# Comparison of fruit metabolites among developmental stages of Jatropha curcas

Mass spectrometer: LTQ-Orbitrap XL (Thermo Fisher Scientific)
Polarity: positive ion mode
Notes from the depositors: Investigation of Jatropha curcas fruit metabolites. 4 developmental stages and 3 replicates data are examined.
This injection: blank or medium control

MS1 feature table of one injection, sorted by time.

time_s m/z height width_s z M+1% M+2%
323 321.219 4.1e4 6 - - -
323 1080.886 2.5e4 17 - - -
323 213.073 1.8e4 39 - - -
323 209.006 1.6e4 21 - - -
325 829.391 3.1e4 21 2 86 -
325 556.941 2.5e4 51 - - -
325 810.390 2.0e4 36 - - -
327 121.125 2.7e4 15 - - -
327 268.061 1.8e4 36 - - -
327 578.311 1.7e4 51 - - -
327 554.936 1.5e4 17 - - -
327 220.039 1.5e4 15 - - -
329 415.950 3.9e4 30 - - -
329 577.274 2.3e4 26 - - -
329 114.091 1.8e4 24 - - -
330 579.276 3.5e4 26 3 90 -
330 151.035 3.4e4 45 - - -
330 184.985 2.2e4 26 - - -
330 577.076 2.1e4 11 - - -
330 180.990 1.4e4 21 - - -
332 548.932 6.4e4 9 - - -
332 577.130 2.2e4 9 - - -
332 1149.763 1.9e4 17 - - -
334 141.091 4.1e4 71 - - -
334 188.727 2.8e4 32 - - -
334 211.169 2.5e4 40 - - -
334 143.070 2.0e4 21 - - -
334 139.963 1.7e4 70 - - -
334 193.143 1.6e4 9 - - -
336 157.999 2.5e4 32 - - -
336 1133.741 2.0e4 39 - - -
336 411.454 1.9e4 9 - - -
336 205.030 1.9e4 17 - - -
336 570.826 1.5e4 17 - - -
338 314.305 2.2e4 26 - - -
338 233.096 2.1e4 32 - - -
338 577.251 2.0e4 53 - - -
338 111.020 2.0e4 73 - - -
340 235.192 2.4e4 17 - - -
340 577.167 1.9e4 37 - - -
340 197.154 1.9e4 73 - - -
342 235.174 5.8e4 88 - - -
342 307.990 3.5e4 28 - - -
342 121.120 3.3e4 22 - - -
342 185.117 3.1e4 77 - - -
342 569.265 2.7e4 15 - - -
342 577.326 2.2e4 47 - - -
342 180.159 2.1e4 28 - - -
342 170.066 1.9e4 11 - - -
342 163.018 1.7e4 19 - - -
342 312.175 1.7e4 19 - - -
342 164.066 1.7e4 9 - - -
344 257.247 3.5e4 34 - - -
344 564.936 2.5e4 30 - - -
344 256.235 2.1e4 133 - - -
344 820.417 2.0e4 43 - - -
344 283.115 1.9e4 59 - - -
344 173.099 1.8e4 13 - - -
344 416.200 1.6e4 21 - - -
344 507.253 1.5e4 19 - - -
345 208.191 7.4e4 560 - - -
345 577.202 2.2e4 21 - - -
345 225.185 1.9e4 17 - - -
345 224.186 1.4e4 39 - - -
347 205.026 2.2e4 92 - - -
347 376.049 1.9e4 17 - - -
347 265.104 1.5e4 35 - - -
347 241.068 1.4e4 13 - - -
347 635.296 1.4e4 30 - - -
349 175.036 4.4e4 375 - - -
349 251.185 1.6e4 32 - - -
349 640.286 1.6e4 22 - - -
351 240.048 7.4e4 9 - - -
351 580.594 7.2e4 11 3 65 -
351 295.009 7.1e4 7 - - -
351 337.056 4.5e4 7 - - -
351 242.043 4.0e4 15 - - -
351 199.021 3.9e4 11 - - -
351 291.050 3.7e4 13 - - -
351 378.045 3.7e4 100 - - -
351 272.019 3.6e4 19 - - -
351 228.995 3.5e4 9 - - -
351 199.996 3.0e4 9 - - -
351 380.042 2.6e4 30 - - -
351 333.097 2.5e4 22 - - -
351 577.309 2.2e4 17 - - -
351 222.037 2.0e4 114 - - -
351 185.153 2.0e4 41 - - -
351 577.338 2.0e4 26 - - -
351 810.948 1.7e4 15 - - -
351 116.970 1.4e4 19 - - -
353 276.998 7.7e4 7 - - -
353 184.969 7.2e4 13 - - -
353 234.952 6.1e4 9 - - -
353 230.993 5.8e4 11 - - -
353 275.978 5.7e4 7 - - -
353 181.986 5.6e4 11 - - -
353 225.996 5.4e4 9 - - -
353 198.001 4.0e4 11 - - -
353 287.074 3.2e4 9 - - -
